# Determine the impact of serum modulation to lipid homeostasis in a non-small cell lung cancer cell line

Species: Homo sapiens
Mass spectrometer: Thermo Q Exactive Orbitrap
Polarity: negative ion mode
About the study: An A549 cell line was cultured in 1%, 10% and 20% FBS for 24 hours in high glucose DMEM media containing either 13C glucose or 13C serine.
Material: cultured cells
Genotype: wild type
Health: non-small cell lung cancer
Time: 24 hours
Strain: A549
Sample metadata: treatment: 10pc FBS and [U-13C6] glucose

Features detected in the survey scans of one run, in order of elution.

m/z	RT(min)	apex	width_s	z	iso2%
997.210	30.76	4.6e4	12	-	-
719.131	30.77	4.5e4	10	-	-
268.801	30.78	4.5e4	9	-	-
1174.242	30.79	4.6e4	7	-	-
817.142	30.80	5.6e4	47	-	-
738.143	30.80	4.6e4	8	-	-
981.206	30.80	4.5e4	5	-	-
853.226	30.80	4.5e4	8	-	-
1142.207	30.81	4.6e4	4	-	-
326.188	30.82	2.3e5	837	-	-
539.128	30.82	7.6e4	830	-	-
1063.274	30.82	5.7e4	95	-	-
872.237	30.82	5.3e4	11	-	-
538.152	30.82	4.8e4	28	-	-
784.142	30.83	1.5e5	610	-	-
783.142	30.83	5.9e4	10	-	-
972.190	30.84	5.0e4	8	-	-
1046.206	30.84	4.4e4	12	-	-
923.210	30.86	5.2e4	48	-	-
709.167	30.86	4.6e4	11	-	-
231.932	30.87	4.5e4	13	-	-
919.215	30.88	6.8e4	784	-	-
969.214	30.89	4.8e4	37	-	-
1013.242	30.89	4.6e4	23	-	-
873.193	30.89	4.6e4	5	-	-
1041.199	30.90	5.2e4	28	-	-
866.230	30.93	4.4e4	10	-	-
1185.294	30.94	5.2e4	61	-	-
808.222	30.94	4.8e4	28	-	-
439.416	30.94	4.7e4	36	-	-
783.143	30.95	5.5e4	24	-	-
977.187	30.95	4.9e4	4	-	-
802.156	30.95	4.6e4	37	-	-
543.096	30.97	5.1e4	61	-	-
697.149	30.98	5.3e4	33	-	-
680.195	30.98	5.2e4	26	-	-
509.495	30.98	4.6e4	30	-	-
567.122	30.98	4.4e4	7	-	-
805.204	30.98	4.4e4	11	-	-
879.153	30.99	5.4e4	50	-	-
